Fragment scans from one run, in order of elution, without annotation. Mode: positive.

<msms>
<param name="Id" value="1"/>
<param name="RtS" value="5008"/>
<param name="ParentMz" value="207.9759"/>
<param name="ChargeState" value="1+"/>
<x>117.1598 141.8606 166.0857 190.0843 190.1585 207.9760</x>
<abundance>1 1 2 1 1 100</abundance>
</msms>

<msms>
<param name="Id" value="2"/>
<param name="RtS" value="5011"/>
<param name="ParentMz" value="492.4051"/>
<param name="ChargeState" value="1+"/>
<x>238.2552 270.2984 278.1118 289.1897 301.2294 307.1211 320.1922 321.1725 338.2594 352.3262 363.0838 367.3381 378.2059 399.4460 402.1490 405.2650 406.9915 408.1765 419.2795 427.4406 429.2613 432.2175 433.2927 434.2609 436.4500 446.7002 447.4296 448.5485 449.3535 450.5346 456.4889 460.3581 474.4744 475.3672 483.7697 484.5368</x>
<abundance>5 26 8 5 5 9 4 10 11 5 5 5 5 5 4 4 11 5 10 7 12 18 12 32 14 17 100 16 9 7 14 4 66 58 19 16</abundance>
</msms>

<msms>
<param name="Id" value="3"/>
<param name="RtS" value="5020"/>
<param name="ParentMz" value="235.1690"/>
<x>118.0954 175.1080 179.1122 192.8350 217.1452 218.1198</x>
<abundance>100 5 8 16 16 6</abundance>
</msms>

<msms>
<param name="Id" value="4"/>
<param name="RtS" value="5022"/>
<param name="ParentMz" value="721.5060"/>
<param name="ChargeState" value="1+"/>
<x>172.0072 184.0385 185.1117 351.3388 352.3383 353.4028 395.4299 455.3768 469.4191 475.4615 527.4320 549.4327 554.1165 571.7708 580.7355 589.2134 590.7683 595.4852 597.6674 603.3108 619.4333 620.8984 625.9903 635.3883 640.4858 643.4711 660.1030 661.5784 662.5519 663.7991 673.3996 685.6653 686.6544 689.6448 703.7881 704.7198</x>
<abundance>11 100 13 13 12 17 12 12 18 18 13 23 13 15 17 29 16 13 11 13 13 25 30 18 12 33 24 39 21 18 20 24 21 21 70 35</abundance>
</msms>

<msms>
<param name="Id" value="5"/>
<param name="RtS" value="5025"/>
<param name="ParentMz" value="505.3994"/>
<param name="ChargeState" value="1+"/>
<x>177.1602 179.1317 238.2224 277.2425 293.1629 297.1975 307.2994 330.2733 339.2653 347.1441 351.4348 355.0914 357.3683 374.0947 375.3665 387.3752 391.4817 399.3191 403.7342 417.3904 420.1418 421.0955 429.3668 443.5356 445.2948 446.3459 447.4922 448.1955 463.4386 469.5284 478.2188 487.5542 488.4770 489.2321 496.4616 497.3632</x>
<abundance>4 4 5 6 6 6 5 4 5 4 4 4 9 7 5 4 4 4 5 14 13 10 7 5 47 12 30 6 7 12 11 100 23 4 10 14</abundance>
</msms>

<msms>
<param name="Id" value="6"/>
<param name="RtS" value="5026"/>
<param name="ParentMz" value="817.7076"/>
<x>184.0734 185.0769 186.0777</x>
<abundance>100 17 6</abundance>
</msms>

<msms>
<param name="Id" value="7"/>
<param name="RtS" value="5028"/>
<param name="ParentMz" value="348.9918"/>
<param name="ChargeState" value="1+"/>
<x>125.0458 133.0865 134.0153 149.0745 155.0603 175.1915 177.1712 178.1902 185.2214 195.1923 203.0493 209.2109 211.2006 221.2675 223.2272 233.2190 235.2544 240.2648 247.2466 265.3275 267.0699 285.3291 289.2373 290.0917 291.1100 293.2205 295.3011 303.3627 307.2323 308.2219 313.2385 321.3300 331.3514 332.2208 333.0255</x>
<abundance>3 5 4 3 5 7 6 6 9 7 7 5 3 5 5 6 16 3 10 4 5 5 30 6 34 10 6 16 9 7 5 8 100 6 5</abundance>
</msms>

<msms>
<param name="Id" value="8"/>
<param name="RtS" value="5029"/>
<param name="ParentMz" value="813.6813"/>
<x>184.0198 545.5291 630.7107 728.5609 753.5364 754.7054 755.6927 756.6489 769.7057 794.9411 795.7869 796.6701</x>
<abundance>100 3 4 4 9 12 4 4 4 3 29 7</abundance>
</msms>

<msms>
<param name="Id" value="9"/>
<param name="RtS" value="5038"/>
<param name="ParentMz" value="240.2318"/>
<x>111.9169 123.1488 164.1735 178.1037 179.1525 180.0431 181.1219 181.9823 183.1284 194.2408 196.0852 197.1470 198.1299 200.1039 205.2372 212.2033 222.1755 224.1711</x>
<abundance>6 5 4 5 7 55 100 62 4 6 12 3 4 5 7 9 45 5</abundance>
</msms>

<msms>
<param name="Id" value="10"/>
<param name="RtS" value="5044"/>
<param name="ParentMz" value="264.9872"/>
<x>207.0031 221.9925 222.9767 223.9780 224.9787 247.9717 264.9866</x>
<abundance>3 9 100 70 27 4 71</abundance>
</msms>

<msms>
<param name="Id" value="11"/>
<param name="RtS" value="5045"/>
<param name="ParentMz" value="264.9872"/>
<x>111.0760 112.0801 132.1374 133.1665 139.0777 153.1475 168.0286 177.2104 180.9938 181.8536 203.9651 205.1525 206.9721 221.1336 223.2598 224.0193 229.1498 232.1698 246.2534 247.2366 248.2450</x>
<abundance>3 6 67 62 5 3 4 7 23 7 5 15 15 15 16 3 15 6 4 100 5</abundance>
</msms>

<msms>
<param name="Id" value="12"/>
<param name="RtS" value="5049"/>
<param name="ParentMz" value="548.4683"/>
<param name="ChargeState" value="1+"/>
<x>166.9007 178.0037 223.2084 251.2725 277.0223 282.2462 285.1021 297.0814 299.1146 305.2224 306.0667 345.2604 369.0919 413.7658 418.3485 419.4324 436.2411 436.9948 443.2631 460.3316 463.2510 464.1844 471.3718 475.4059 488.3908 489.3471 490.2640 491.2103 504.4091 506.2178 509.4814 530.5161 531.5504 539.1387 540.0807 540.7492</x>
<abundance>4 8 6 4 9 6 5 5 5 10 12 5 5 5 8 5 5 8 7 12 11 7 7 100 13 42 20 19 6 9 8 68 84 14 36 20</abundance>
</msms>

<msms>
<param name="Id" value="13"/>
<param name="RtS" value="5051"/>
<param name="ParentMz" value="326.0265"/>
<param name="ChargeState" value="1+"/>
<x>135.0116 137.0916 181.0712 239.2849 265.1857 265.9932 267.0958 268.0688 269.2596 284.1413 298.2754 307.2709 308.2197 309.3369</x>
<abundance>4 4 4 3 6 100 42 12 3 6 5 18 32 15</abundance>
</msms>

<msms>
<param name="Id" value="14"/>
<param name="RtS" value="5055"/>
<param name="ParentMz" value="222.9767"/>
<x>81.0051 84.8987 107.1290 109.0882 113.0927 124.0350 125.1436 138.1023 139.1600 151.0992 162.0593 163.0827 165.2057 177.1811 179.1264 181.0924 181.9901 204.2236 205.1371 207.0143 208.9764</x>
<abundance>5 4 6 7 4 3 5 6 5 12 3 19 6 15 6 7 56 12 100 16 3</abundance>
</msms>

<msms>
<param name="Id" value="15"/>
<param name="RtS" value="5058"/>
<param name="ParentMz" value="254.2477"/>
<x>98.0910 100.1375 123.0891 126.1429 128.0882 135.1476 151.0336 156.1218 164.1878 166.1294 169.1450 178.2001 180.0515 181.0841 191.1486 194.1581 195.0981 196.1880 197.2526 198.1206 208.1550 210.0984 210.9686 212.0488 212.9054 218.1833 219.1548 222.2280 225.2439 226.0120 227.2687 236.2728 237.1949</x>
<abundance>6 12 4 14 5 3 7 8 7 3 7 4 5 5 6 41 48 16 3 3 13 7 11 18 11 16 18 4 18 8 6 100 24</abundance>
</msms>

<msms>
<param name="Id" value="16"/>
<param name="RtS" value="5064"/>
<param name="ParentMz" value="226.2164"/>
<x>86.0621 97.9325 124.1481 137.1547 138.0847 141.1111 153.1257 154.1975 166.0649 167.1943 168.1605 169.1144 180.1146 181.1209 184.0674 185.0006 185.9299 197.0074 198.0746 208.0868 209.1407</x>
<abundance>63 4 5 6 13 6 8 4 100 29 5 5 11 10 17 5 4 5 6 97 18</abundance>
</msms>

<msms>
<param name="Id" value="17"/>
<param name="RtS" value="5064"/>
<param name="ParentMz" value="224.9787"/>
<x>105.0333 108.9038 138.0004 162.0004 164.9224 166.9573 179.0267 183.1124 184.9685 196.9661 207.1498 207.9751 224.9788</x>
<abundance>1 1 4 2 1 11 2 2 1 3 1 1 100</abundance>
</msms>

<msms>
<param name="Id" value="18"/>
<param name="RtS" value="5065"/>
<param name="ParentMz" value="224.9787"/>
<x>109.0708 111.1243 121.0920 123.1200 137.1186 149.1505 153.0586 165.1244 168.1664 179.0410 181.0974 182.1420 183.1949 184.0157 189.1481 190.1649 197.0067 207.1638</x>
<abundance>4 11 7 11 7 3 4 52 3 100 5 21 35 27 11 7 18 84</abundance>
</msms>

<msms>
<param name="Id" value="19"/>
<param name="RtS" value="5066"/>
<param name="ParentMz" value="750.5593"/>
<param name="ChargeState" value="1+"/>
<x>99.9042 106.9232 165.0969 184.0731 185.0766 186.0774 207.9673 227.8039 270.7948 279.1104 341.8918 535.3268 626.5832 656.1905 665.9367 674.1084 691.2864</x>
<abundance>6 5 4 100 25 6 6 5 6 5 5 6 15 5 5 5 5</abundance>
</msms>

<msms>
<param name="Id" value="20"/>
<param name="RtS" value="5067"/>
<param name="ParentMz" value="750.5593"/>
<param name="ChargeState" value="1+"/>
<x>184.0260 185.0381 186.1260 361.3900 363.3181 364.3406 380.8962 390.4266 392.1910 410.0314 481.4827 482.4438 485.3158 507.5667 519.5955 523.6780 543.6812 561.5102 609.5836 626.7048 627.6721 634.5244 642.6552 662.3846 665.4366 668.3914 674.7115 679.4944 690.8826 691.6301 704.9297 705.7199 707.5565 715.5389 732.0363 732.7689</x>
<abundance>53 14 10 8 8 41 8 48 7 9 12 7 6 12 7 8 6 9 11 100 19 9 6 9 18 6 6 8 20 8 8 7 11 10 14 40</abundance>
</msms>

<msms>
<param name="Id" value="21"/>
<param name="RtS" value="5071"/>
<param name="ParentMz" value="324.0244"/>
<x>109.1457 123.1504 163.9505 165.1295 179.0797 180.0512 191.1912 201.0903 209.1941 210.1807 249.1584 261.1505 263.9510 264.9803 266.0432 267.0905 278.1797 282.1789 288.2823 296.2426 305.2530 306.2829 307.1241 309.1932</x>
<abundance>4 5 4 4 6 20 3 4 7 10 4 10 100 82 34 5 11 8 4 4 21 51 31 4</abundance>
</msms>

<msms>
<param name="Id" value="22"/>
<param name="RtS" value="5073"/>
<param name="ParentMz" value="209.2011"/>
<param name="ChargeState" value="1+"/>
<x>81.0763 84.9937 98.9023 121.0965 123.0306 125.0672 137.0423 139.1725 147.0978 149.0691 151.0802 153.1246 163.1738 165.1853 166.0374 167.0252 167.9746 173.2059 177.1516 181.1546 182.1809 191.0763</x>
<abundance>5 3 6 3 4 12 5 9 7 40 15 26 26 5 6 28 11 14 4 7 7 100</abundance>
</msms>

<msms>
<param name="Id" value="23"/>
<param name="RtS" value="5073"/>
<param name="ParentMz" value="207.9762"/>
<x>166.0858 190.1593 207.9762</x>
<abundance>2 1 100</abundance>
</msms>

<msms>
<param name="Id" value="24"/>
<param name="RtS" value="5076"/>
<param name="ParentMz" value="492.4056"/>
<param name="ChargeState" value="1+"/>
<x>119.1425 138.1167 155.1055 177.1935 257.0091 267.1907 270.2792 325.3268 333.3994 335.3539 346.9439 349.2780 361.3905 366.3456 371.3817 397.1917 404.3467 405.2647 407.3016 419.4314 429.2474 433.3375 434.3894 435.1927 446.3095 447.4438 449.1125 450.3762 456.3994 474.5205 475.5058 476.4401 483.3186 484.4603</x>
<abundance>4 6 9 4 4 4 10 5 4 4 5 5 8 4 5 7 9 9 18 3 6 12 38 10 19 94 8 13 9 100 25 3 12 11</abundance>
</msms>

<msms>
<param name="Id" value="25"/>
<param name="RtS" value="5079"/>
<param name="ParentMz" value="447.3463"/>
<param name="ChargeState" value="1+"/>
<x>85.0427 99.0367 141.0693 148.9626 289.1170 307.1961 429.4839 431.1575</x>
<abundance>22 15 74 5 100 34 3 4</abundance>
</msms>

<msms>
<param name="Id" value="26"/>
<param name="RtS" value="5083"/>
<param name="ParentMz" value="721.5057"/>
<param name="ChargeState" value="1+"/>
<x>184.0870 239.2085 275.3412 435.1813 461.3422 471.2429 505.5392 509.2585 517.5536 522.0129 527.2619 533.7718 550.6010 560.3776 576.6508 580.5384 596.5479 604.8458 617.8373 619.6807 636.2040 637.3058 639.0942 659.5847 661.5645 662.4867 663.4120 664.2233 669.9911 675.5581 676.5316 677.7299 685.2662 693.6537 703.6669 705.0052</x>
<abundance>54 11 12 11 9 16 14 17 9 9 16 9 9 18 13 12 12 19 14 15 26 15 10 22 40 15 30 23 12 25 9 12 34 10 100 14</abundance>
</msms>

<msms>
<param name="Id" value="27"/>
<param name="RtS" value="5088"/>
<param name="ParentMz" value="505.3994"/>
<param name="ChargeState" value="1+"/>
<x>123.0933 133.0749 179.2003 203.0823 227.2390 273.2011 312.2878 313.2446 321.3957 333.3042 334.1223 339.1420 350.2003 362.2747 385.4203 386.6565 388.2796 403.1934 411.4565 417.3704 419.8763 421.2063 423.3303 431.3881 443.3663 445.2870 447.4021 448.3909 460.5265 463.3647 469.4883 470.5434 487.5567 488.5902 489.4170 497.2222</x>
<abundance>4 3 4 4 6 4 4 3 5 3 3 4 6 4 5 6 5 9 5 7 8 12 8 4 4 37 34 6 7 20 11 6 100 32 4 30</abundance>
</msms>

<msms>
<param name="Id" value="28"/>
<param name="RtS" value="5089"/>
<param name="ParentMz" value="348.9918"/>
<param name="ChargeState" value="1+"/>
<x>103.1311 121.1005 145.0554 200.2080 205.9566 288.9805 307.3618</x>
<abundance>53 51 44 56 55 100 52</abundance>
</msms>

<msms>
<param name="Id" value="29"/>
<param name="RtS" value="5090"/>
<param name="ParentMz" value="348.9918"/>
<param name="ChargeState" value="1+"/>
<x>112.0052 121.0520 133.1787 135.1653 138.9026 168.1393 191.0576 194.2307 195.1798 205.1884 209.0876 223.2271 231.2125 237.2368 247.2577 260.1908 267.1765 275.2257 289.2124 291.1995 305.3417 306.1492 307.2021 313.7021 319.2963 330.3185 331.3015 332.1520 340.8706</x>
<abundance>6 8 7 4 4 7 6 4 6 6 9 4 8 10 6 4 4 10 17 20 7 6 18 4 5 4 100 16 7</abundance>
</msms>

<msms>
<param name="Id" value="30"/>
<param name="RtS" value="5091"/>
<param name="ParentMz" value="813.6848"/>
<x>183.9830 184.8609 557.5982 559.5651 667.6404 728.7216 753.9478 754.7903 794.9533 795.8693 796.7042</x>
<abundance>100 4 4 3 4 4 7 14 4 23 4</abundance>
</msms>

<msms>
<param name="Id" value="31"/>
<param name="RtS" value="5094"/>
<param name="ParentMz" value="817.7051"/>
<x>184.0236 185.0748 185.9569 643.7507 686.6658 743.8555 757.9326 758.9235 759.6532 799.8115 800.8729</x>
<abundance>100 23 9 3 3 4 5 5 5 37 3</abundance>
</msms>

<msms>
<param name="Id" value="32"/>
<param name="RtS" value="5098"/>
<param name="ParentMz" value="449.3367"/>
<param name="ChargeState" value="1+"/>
<x>99.1044 100.1305 141.1731 142.0452 143.1726 150.9974 178.0769 179.0857 245.2536 261.3146 263.2298 289.0298 290.2466 291.2278 307.3809 308.3117 309.2757 317.1354 333.2477 335.3611 361.0003 363.8787 365.2490 387.1508 389.3622 391.2716 399.4053 403.4615 404.2754 405.2172 407.4102 413.4816 431.4623 432.3824 433.3690 441.5151</x>
<abundance>19 7 44 38 15 6 8 7 8 7 5 26 50 42 6 30 12 9 7 10 9 7 19 10 28 32 7 8 5 9 15 7 100 27 10 8</abundance>
</msms>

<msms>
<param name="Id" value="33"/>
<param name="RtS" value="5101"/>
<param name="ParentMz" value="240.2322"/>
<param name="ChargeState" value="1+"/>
<x>100.0819 141.1109 155.1431 166.2063 167.0752 169.2118 180.0860 181.0070 181.9154 194.1599 196.0869 198.0937 199.1349 200.0297 205.2018 212.1288 222.1694 223.0729</x>
<abundance>8 5 11 4 3 6 51 100 65 6 9 13 10 4 12 5 54 31</abundance>
</msms>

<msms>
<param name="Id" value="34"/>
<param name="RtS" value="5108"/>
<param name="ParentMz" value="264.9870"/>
<x>221.9926 222.9767 223.9780 224.9787 264.9866</x>
<abundance>9 100 64 27 72</abundance>
</msms>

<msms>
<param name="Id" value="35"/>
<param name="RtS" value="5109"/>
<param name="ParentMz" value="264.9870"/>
<x>80.9462 109.0189 111.1047 123.1248 132.1237 137.0770 151.1179 155.0599 163.1801 165.1660 166.1940 167.1435 177.1064 179.1523 185.1369 186.1275 189.0326 192.0737 195.1684 203.2303 205.1697 206.0278 207.0604 221.0714 222.1919 223.2108 229.2317 237.2259 245.1605 246.1945 247.2135 248.2002</x>
<abundance>9 7 3 3 100 6 7 4 5 5 3 9 21 6 3 3 6 3 4 5 34 5 25 10 7 10 8 11 3 19 76 12</abundance>
</msms>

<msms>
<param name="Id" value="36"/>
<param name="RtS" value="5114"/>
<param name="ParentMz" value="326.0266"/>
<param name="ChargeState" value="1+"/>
<x>183.1396 239.2007 252.1781 265.1856 266.0426 267.0364 268.1357 284.1668 308.2996 309.2755</x>
<abundance>4 3 4 4 100 52 6 3 18 5</abundance>
</msms>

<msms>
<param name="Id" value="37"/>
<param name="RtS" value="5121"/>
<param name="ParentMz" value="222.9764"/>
<x>73.0141 99.0018 135.1195 144.9530 147.0321 148.9955 152.0661 152.9537 161.1655 163.0064 163.9952 166.1191 166.9973 177.0370 177.8832 179.9834 181.9372 187.0421 195.2082 204.0564 205.0797 206.1918 207.0943</x>
<abundance>3 5 11 5 3 6 5 4 4 27 9 6 4 26 4 18 71 4 22 14 100 7 7</abundance>
</msms>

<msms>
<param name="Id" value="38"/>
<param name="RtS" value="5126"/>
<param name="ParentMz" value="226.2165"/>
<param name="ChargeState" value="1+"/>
<x>72.0410 84.0124 100.0804 123.1203 125.9421 127.1607 128.0724 129.9686 136.0733 140.1206 141.1324 143.9921 150.1132 151.0223 152.0901 166.0425 167.1330 169.1400 180.0407 181.0904 182.0013 183.1352 184.1820 185.0370 186.0486 191.1111 198.0865 208.1719 209.1419</x>
<abundance>24 5 5 8 6 4 4 7 8 5 6 3 3 6 10 100 42 4 8 21 3 12 16 5 4 5 5 96 41</abundance>
</msms>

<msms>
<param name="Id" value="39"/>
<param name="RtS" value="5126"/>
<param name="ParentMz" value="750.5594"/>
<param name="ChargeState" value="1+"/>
<x>112.9688 114.0026 118.9515 120.0460 184.0733 185.0769 186.0768 217.1127 230.0870 246.8786 272.1852 357.6855 387.2903 440.5169 446.7924 467.1484 520.1846 555.7998 572.3680 626.5827 732.5487</x>
<abundance>4 4 4 5 100 22 9 4 5 4 5 5 7 5 5 4 4 4 5 13 4</abundance>
</msms>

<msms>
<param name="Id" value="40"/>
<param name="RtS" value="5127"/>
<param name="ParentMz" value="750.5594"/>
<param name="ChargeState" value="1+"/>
<x>184.0502 185.0346 186.0346 203.0212 311.3635 361.3735 364.3826 387.2825 390.4134 398.0869 441.4749 463.3794 487.0352 501.0776 507.3848 514.7619 521.4631 537.6262 547.1710 555.7375 577.2303 584.4161 599.4561 614.7158 625.5577 626.6712 663.3276 664.3610 665.5001 666.5636 690.6882 692.7012 706.5081 716.7440 732.4166 733.4279</x>
<abundance>67 21 7 7 7 20 40 21 23 7 8 12 7 7 8 13 11 7 21 7 7 7 7 9 8 100 13 10 8 9 30 24 12 10 50 11</abundance>
</msms>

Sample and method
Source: Homo sapiens
MS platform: LTQ Orbitrap Velos
This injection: time: 24 h; material: primary lung fibroblasts; method: lipidomics LC-MS/MS, positive mode, HSS T3, LTQ Orbitrap Velos; treatment: mock infection (no virus)
Study: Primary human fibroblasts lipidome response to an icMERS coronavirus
